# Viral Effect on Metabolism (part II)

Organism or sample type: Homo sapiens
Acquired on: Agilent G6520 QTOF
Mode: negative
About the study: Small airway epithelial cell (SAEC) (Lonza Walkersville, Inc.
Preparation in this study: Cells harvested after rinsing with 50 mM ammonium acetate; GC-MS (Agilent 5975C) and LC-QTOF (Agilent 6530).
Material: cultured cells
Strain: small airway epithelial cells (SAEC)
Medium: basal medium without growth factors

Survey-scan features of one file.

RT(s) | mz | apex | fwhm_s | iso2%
124 | 427.878 | 1.8e3 | 18 | -
124 | 674.641 | 1.3e3 | 30 | -
124 | 860.605 | 1.3e3 | 13 | -
124 | 299.117 | 1.2e3 | 17 | -
124 | 1069.306 | 1.0e3 | 12 | -
124 | 749.170 | 1.0e3 | 15 | -
125 | 727.188 | 3.5e3 | 17 | -
125 | 506.884 | 3.5e3 | 17 | -
125 | 133.066 | 3.1e3 | 14 | -
125 | 743.169 | 2.5e3 | 16 | -
125 | 365.096 | 1.3e3 | 18 | -
125 | 253.082 | 1.3e3 | 9 | -
125 | 366.111 | 1.3e3 | 26 | -
125 | 305.248 | 1.1e3 | 15 | -
126 | 502.892 | 2.8e3 | 17 | -
126 | 279.232 | 1.6e3 | 31 | -
127 | 123.012 | 2.9e3 | 24 | -
127 | 233.189 | 2.9e3 | 13 | -
127 | 247.170 | 2.5e3 | 16 | -
127 | 282.251 | 2.3e3 | 23 | -
127 | 221.162 | 2.3e3 | 6 | -
127 | 225.087 | 1.8e3 | 16 | -
127 | 344.117 | 1.8e3 | 11 | -
127 | 495.140 | 1.2e3 | 22 | -
127 | 145.052 | 1.0e3 | 23 | -
128 | 148.040 | 3.6e3 | 15 | -
128 | 166.049 | 3.0e3 | 10 | -
128 | 741.183 | 2.2e3 | 17 | -
128 | 521.170 | 2.1e3 | 24 | -
128 | 329.157 | 2.1e3 | 18 | -
128 | 388.815 | 1.6e3 | 26 | -
128 | 381.071 | 1.4e3 | 18 | -
129 | 223.072 | 2.5e3 | 10 | -
129 | 359.162 | 1.8e3 | 7 | -
129 | 135.045 | 1.7e3 | 16 | -
129 | 115.040 | 1.1e3 | 34 | -
129 | 155.071 | 1.1e3 | 11 | -
130 | 401.054 | 3.1e3 | 21 | -
130 | 265.109 | 2.2e3 | 18 | -
131 | 543.154 | 2.1e3 | 17 | -
131 | 481.202 | 1.4e3 | 12 | -
131 | 386.817 | 1.3e3 | 24 | -
131 | 423.043 | 1.0e3 | 7 | -
131 | 221.089 | 1.0e3 | 6 | -
132 | 227.109 | 2.9e3 | 12 | -
132 | 212.076 | 2.0e3 | 11 | -
132 | 144.045 | 1.7e3 | 9 | -
132 | 352.855 | 1.5e3 | 28 | -
132 | 385.165 | 1.2e3 | 14 | -
132 | 415.040 | 1.2e3 | 12 | -
133 | 380.077 | 2.5e3 | 18 | -
133 | 235.177 | 1.9e3 | 25 | -
133 | 354.853 | 1.4e3 | 23 | -
134 | 115.076 | 2.5e3 | 66 | -
135 | 242.217 | 1.0e3 | 5 | -
136 | 181.071 | 3.3e3 | 13 | -
136 | 325.186 | 2.3e3 | 15 | -
136 | 727.993 | 1.2e3 | 20 | -
136 | 691.975 | 1.2e3 | 73 | -
136 | 973.588 | 1.2e3 | 8 | -
136 | 291.104 | 1.1e3 | 10 | -
136 | 151.054 | 9.9e2 | 9 | -
137 | 1029.614 | 1.9e3 | 10 | -
137 | 1001.583 | 1.8e3 | 10 | -
137 | 168.968 | 1.5e3 | 7 | -
137 | 202.054 | 1.4e3 | 11 | -
137 | 972.601 | 1.4e3 | 16 | -
137 | 1027.599 | 1.4e3 | 12 | -
137 | 782.582 | 1.3e3 | 4 | -
137 | 829.577 | 1.3e3 | 8 | -
137 | 701.541 | 1.2e3 | 10 | -
137 | 773.578 | 1.2e3 | 7 | -
137 | 262.074 | 1.1e3 | 12 | -
137 | 686.604 | 1.0e3 | 15 | -
138 | 136.937 | 3.4e3 | 12 | -
138 | 684.600 | 2.3e3 | 30 | -
138 | 174.956 | 1.4e3 | 10 | -
138 | 579.204 | 1.3e3 | 10 | -
138 | 872.606 | 1.3e3 | 6 | -
138 | 683.593 | 1.1e3 | 8 | -
138 | 185.154 | 1.0e3 | 103 | -
139 | 186.974 | 3.1e3 | 10 | -
139 | 337.235 | 1.9e3 | 55 | -
139 | 155.946 | 1.2e3 | 9 | -
139 | 769.525 | 1.0e3 | 9 | -
140 | 997.014 | 3.0e3 | 21 | -
140 | 1015.984 | 2.6e3 | 15 | -
140 | 739.530 | 2.1e3 | 9 | -
140 | 127.002 | 1.7e3 | 15 | -
140 | 856.604 | 1.6e3 | 11 | -
140 | 1010.024 | 1.2e3 | 18 | -
140 | 293.180 | 1.1e3 | 32 | -
141 | 247.046 | 2.1e3 | 7 | -
141 | 265.146 | 2.0e3 | 8 | -
141 | 143.035 | 1.9e3 | 36 | -
141 | 239.072 | 1.8e3 | 13 | -
141 | 173.957 | 1.8e3 | 9 | -
141 | 253.022 | 1.6e3 | 6 | -
141 | 221.026 | 1.4e3 | 10 | -
141 | 685.600 | 1.3e3 | 19 | -
141 | 148.993 | 1.1e3 | 5 | -
141 | 205.054 | 1.0e3 | 11 | -
142 | 882.997 | 3.0e3 | 13 | -
142 | 715.973 | 2.3e3 | 12 | -
142 | 137.028 | 1.8e3 | 15 | -
142 | 297.152 | 1.4e3 | 15 | -
142 | 1008.033 | 1.1e3 | 18 | -
142 | 285.270 | 1.0e3 | 22 | -
143 | 325.183 | 3.2e3 | 14 | -
143 | 311.169 | 2.9e3 | 15 | -
143 | 854.565 | 2.2e3 | 13 | -
143 | 339.199 | 1.8e3 | 13 | -
143 | 112.985 | 1.7e3 | 14 | -
143 | 211.134 | 1.6e3 | 6 | -
143 | 183.008 | 1.6e3 | 13 | -
143 | 797.551 | 1.5e3 | 10 | -
143 | 1016.990 | 1.2e3 | 15 | -
143 | 257.238 | 1.2e3 | 23 | -
143 | 880.576 | 1.1e3 | 11 | -
143 | 267.232 | 1.0e3 | 12 | -
144 | 673.481 | 3.5e3 | 9 | -
144 | 645.450 | 3.1e3 | 6 | -
144 | 834.608 | 2.7e3 | 4 | -
144 | 867.003 | 2.7e3 | 14 | -
144 | 784.580 | 2.6e3 | 5 | -
144 | 657.484 | 2.1e3 | 12 | -
144 | 866.007 | 1.8e3 | 16 | -
144 | 685.513 | 1.7e3 | 5 | -
144 | 669.449 | 1.7e3 | 13 | -
144 | 732.514 | 1.6e3 | 11 | -
144 | 659.498 | 1.4e3 | 11 | -
144 | 419.249 | 1.2e3 | 14 | -
144 | 127.005 | 1.1e3 | 6 | -
144 | 857.614 | 1.0e3 | 6 | -
144 | 812.546 | 9.9e2 | 12 | -
145 | 808.627 | 2.8e3 | 13 | -
145 | 782.598 | 2.7e3 | 6 | -
145 | 618.482 | 2.5e3 | 14 | -
145 | 810.671 | 2.1e3 | 14 | -
145 | 809.644 | 1.5e3 | 5 | -
145 | 642.485 | 1.3e3 | 9 | -
145 | 860.613 | 1.3e3 | 14 | -
146 | 734.534 | 3.1e3 | 6 | -
146 | 554.342 | 3.0e3 | 5 | -
146 | 278.175 | 2.9e3 | 5 | -
146 | 496.341 | 2.8e3 | 4 | -
146 | 869.674 | 2.4e3 | 5 | -
146 | 687.535 | 2.1e3 | 4 | -
146 | 556.326 | 2.0e3 | 4 | -
146 | 580.359 | 1.9e3 | 4 | -
146 | 540.363 | 1.9e3 | 4 | -
146 | 773.560 | 1.5e3 | 4 | -
146 | 552.329 | 1.4e3 | 4 | -
147 | 746.527 | 3.6e3 | 11 | -
148 | 844.945 | 3.1e3 | 6 | -
148 | 794.949 | 2.8e3 | 7 | -
148 | 894.945 | 2.2e3 | 8 | -
148 | 407.277 | 1.5e3 | 14 | -
148 | 365.264 | 1.5e3 | 40 | -
148 | 447.271 | 1.1e3 | 8 | -
149 | 385.072 | 3.5e3 | 62 | -
149 | 356.103 | 3.2e3 | 9 | -
149 | 296.082 | 2.2e3 | 9 | -
149 | 116.963 | 1.6e3 | 39 | -
150 | 720.496 | 3.4e3 | 10 | -
150 | 433.294 | 1.7e3 | 23 | -
150 | 1092.660 | 1.4e3 | 18 | -
150 | 1082.640 | 1.2e3 | 15 | -
151 | 720.501 | 3.0e3 | 12 | -
151 | 1066.644 | 2.5e3 | 18 | -
151 | 1064.629 | 1.6e3 | 16 | -
151 | 176.982 | 1.4e3 | 9 | -
152 | 670.480 | 3.1e3 | 13 | -
152 | 1056.624 | 2.6e3 | 15 | -
153 | 1040.628 | 2.3e3 | 16 | -
153 | 380.077 | 2.0e3 | 12 | -
153 | 183.018 | 1.1e3 | 15 | -
154 | 662.472 | 1.2e3 | 9 | -
155 | 644.464 | 2.7e3 | 9 | -
155 | 1030.605 | 1.4e3 | 15 | -
155 | 403.133 | 1.0e3 | 14 | -
156 | 660.460 | 3.0e3 | 9 | -
156 | 386.817 | 1.1e3 | 13 | -
158 | 1014.613 | 2.9e3 | 14 | -
158 | 844.946 | 2.5e3 | 36 | -
158 | 743.168 | 1.9e3 | 58 | -
158 | 176.984 | 1.3e3 | 56 | -
158 | 138.020 | 1.0e3 | 77 | -
159 | 794.949 | 3.4e3 | 31 | -
159 | 1084.655 | 2.9e3 | 18 | 62
159 | 721.180 | 2.5e3 | 60 | -
159 | 756.577 | 1.4e3 | 12 | -
160 | 706.209 | 2.6e3 | 59 | -
160 | 1068.658 | 2.5e3 | 17 | -
160 | 1058.637 | 2.4e3 | 18 | 22
160 | 1094.674 | 1.6e3 | 18 | 52
161 | 744.952 | 3.0e3 | 10 | -
161 | 741.183 | 1.4e3 | 58 | -
162 | 401.055 | 3.2e3 | 60 | -
162 | 247.053 | 2.8e3 | 17 | -
